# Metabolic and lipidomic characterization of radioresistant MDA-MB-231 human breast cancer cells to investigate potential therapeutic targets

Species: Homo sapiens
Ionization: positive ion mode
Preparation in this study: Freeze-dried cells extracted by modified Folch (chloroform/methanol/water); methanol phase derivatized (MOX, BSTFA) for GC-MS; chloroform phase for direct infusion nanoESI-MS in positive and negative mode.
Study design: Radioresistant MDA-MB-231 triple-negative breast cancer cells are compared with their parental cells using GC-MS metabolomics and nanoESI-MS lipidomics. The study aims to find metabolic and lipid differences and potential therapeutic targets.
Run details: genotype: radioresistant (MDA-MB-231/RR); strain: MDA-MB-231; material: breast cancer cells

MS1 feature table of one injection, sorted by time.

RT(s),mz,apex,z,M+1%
1,734.2,2.9e4,-,-
1,1036.0,2.6e4,-,-
1,504.7,2.1e4,-,-
1,897.1,2.0e4,-,-
1,784.0,1.9e4,-,-
1,1008.9,3.3e4,-,-
1,805.2,2.7e4,-,-
1,685.1,2.7e4,-,-
1,780.8,2.5e4,-,-
1,746.0,2.1e4,-,-
1,790.5,2.8e4,-,-
1,832.8,2.7e4,-,-
1,612.9,2.1e4,-,-
1,794.7,2.0e4,-,-
2,537.1,2.0e4,-,-
2,596.2,2.0e4,-,-
2,564.4,2.8e4,-,-
2,734.7,3.3e4,-,-
2,609.5,2.8e4,-,-
2,606.9,1.9e4,-,-
2,816.8,3.6e4,-,-
2,1014.0,2.8e4,-,-
2,1040.2,2.2e4,-,-
2,1041.6,2.2e4,-,-
2,795.9,2.1e4,-,-
2,480.7,2.0e4,-,-
2,624.5,2.0e4,-,-
2,770.6,2.1e4,-,-
2,824.0,2.0e4,-,-
2,484.8,1.9e4,1,48
2,562.4,1.9e4,-,-
2,577.2,1.9e4,-,-
2,825.9,2.0e4,-,-
3,762.5,3.7e4,-,-
3,625.0,2.4e4,-,-
3,986.4,2.4e4,-,-
3,718.5,2.2e4,-,-
3,1034.7,2.1e4,-,-
3,759.8,3.3e4,-,-
3,598.7,2.0e4,-,-
3,921.7,1.8e4,-,-
3,822.7,2.2e4,-,-
3,778.2,1.8e4,-,-
3,826.3,1.8e4,-,-
3,733.5,3.7e4,-,-
3,626.9,3.2e4,-,-
3,688.1,2.5e4,-,-
3,686.4,2.4e4,-,-
3,684.2,2.3e4,-,-
3,806.6,2.2e4,-,-
3,799.3,2.2e4,-,-
3,824.6,2.1e4,-,-
3,814.3,2.0e4,-,-
3,895.0,2.8e4,-,-
3,783.6,2.4e4,-,-
3,615.0,2.3e4,-,-
3,686.9,2.2e4,-,-
3,504.6,1.9e4,-,-
3,606.4,2.1e4,-,-
3,563.7,2.1e4,-,-
3,575.7,2.0e4,-,-
3,703.9,1.9e4,-,-
3,808.5,3.0e4,1,66
3,615.1,2.5e4,1,63
3,685.1,2.4e4,-,-
3,625.7,2.1e4,-,-
4,832.9,2.3e4,-,-
4,1014.3,2.2e4,-,-
4,1071.9,2.1e4,-,-
4,690.3,2.0e4,-,-
4,820.6,2.8e4,-,-
4,790.5,2.6e4,-,-
4,896.5,2.6e4,-,-
4,596.1,2.0e4,-,-
4,1072.5,2.0e4,-,-
4,814.1,2.0e4,-,-
4,633.1,1.8e4,-,-
4,894.7,2.0e4,-,-
4,780.7,2.7e4,-,-
4,782.3,2.5e4,-,-
4,831.4,1.9e4,-,-
4,1038.8,1.8e4,-,-
4,532.0,2.4e4,-,-
4,762.9,2.1e4,-,-
4,1038.2,1.9e4,-,-
4,612.3,2.7e4,-,-
4,814.8,2.4e4,-,-
4,1033.4,1.9e4,-,-
4,744.4,1.9e4,-,-
4,564.6,1.8e4,-,-
4,721.4,2.7e4,-,-
4,799.6,2.3e4,-,-
4,829.7,2.2e4,-,-
4,812.4,1.8e4,-,-
4,586.1,1.8e4,-,-
4,504.5,2.8e4,-,-
4,719.8,2.8e4,-,-
4,1014.5,2.7e4,-,-
4,835.5,2.4e4,-,-
4,735.6,2.0e4,-,-
4,687.2,1.9e4,-,-
5,817.1,3.2e4,-,-
5,821.3,2.4e4,-,-
5,783.0,2.2e4,-,-
5,985.5,2.4e4,-,-
5,703.4,2.3e4,-,-
5,592.2,2.1e4,-,-
5,610.2,3.3e4,-,-
5,832.7,2.9e4,1,78
5,808.5,2.7e4,-,-
5,1037.1,2.1e4,-,-
5,766.4,2.1e4,-,-
5,796.2,1.9e4,-,-
5,1033.6,1.8e4,-,-
5,734.5,3.5e4,-,-
5,746.6,3.2e4,1,66
5,762.9,2.1e4,-,-
5,676.1,2.1e4,-,-
5,640.0,1.9e4,-,-
5,610.9,3.7e4,-,-
5,811.7,2.8e4,-,-
5,822.2,2.5e4,-,-
5,504.5,2.2e4,-,-
5,818.1,3.0e4,-,-
6,595.1,3.5e4,-,-
6,522.8,2.0e4,-,-
6,718.5,2.0e4,-,-
6,895.1,1.9e4,-,-
6,583.0,2.3e4,-,-
6,1018.1,1.8e4,1,64
6,508.6,2.9e4,-,-
6,805.3,2.6e4,1,68
6,684.1,2.2e4,-,-
6,720.0,2.0e4,-,-
6,895.7,3.6e4,-,-
6,784.6,3.6e4,-,-
6,704.6,2.2e4,-,-
6,616.9,1.8e4,-,-
6,734.5,3.0e4,-,-
6,1035.2,2.7e4,-,-
6,1080.5,2.4e4,-,-
6,744.7,2.0e4,-,-
6,1156.9,3.0e4,-,-
6,625.2,2.2e4,-,-
6,734.1,2.2e4,-,-
6,758.4,3.5e4,-,-
6,609.9,3.4e4,-,-
6,609.1,3.2e4,-,-
6,600.3,2.0e4,-,-
6,718.3,1.9e4,-,-
7,564.2,2.1e4,-,-
7,780.4,1.8e4,-,-
7,785.2,3.0e4,-,-
7,684.2,2.6e4,-,-
7,721.3,2.2e4,-,-
7,811.1,2.1e4,-,-
7,827.7,2.1e4,-,-
7,537.2,1.9e4,-,-
7,750.3,2.2e4,-,-
7,822.5,2.2e4,-,-
7,613.2,2.0e4,-,-
7,1168.4,1.9e4,-,-
7,774.7,2.9e4,-,-
7,578.1,2.8e4,-,-
7,746.5,3.4e4,1,74
7,585.2,2.9e4,-,-
7,984.9,2.2e4,-,-
7,706.7,2.1e4,1,63
7,590.8,2.0e4,-,-
7,612.5,1.9e4,-,-
7,768.3,2.8e4,-,-
7,563.4,3.6e4,-,-
7,796.6,2.4e4,-,-
7,810.3,2.1e4,-,-
7,776.5,1.8e4,-,-
8,609.9,2.8e4,-,-
8,985.4,2.8e4,-,-
8,816.0,2.3e4,-,-
8,764.6,2.2e4,-,-
8,744.4,1.9e4,-,-
8,704.5,2.5e4,1,52
8,627.1,2.3e4,-,-
8,484.9,1.9e4,-,-
8,671.3,1.8e4,-,-
8,564.2,2.9e4,1,59
8,703.5,2.7e4,-,-
8,576.1,2.3e4,-,-
8,1036.3,2.1e4,-,-
8,685.1,2.1e4,-,-
8,598.8,1.9e4,-,-
8,597.9,1.8e4,-,-
8,800.2,3.7e4,-,-
8,578.7,3.6e4,-,-
8,814.6,2.6e4,-,-
8,808.9,2.1e4,1,62
8,590.9,1.8e4,-,-
8,594.9,3.7e4,-,-
8,790.5,2.4e4,-,-
8,626.8,2.2e4,-,-
8,522.4,2.2e4,-,-
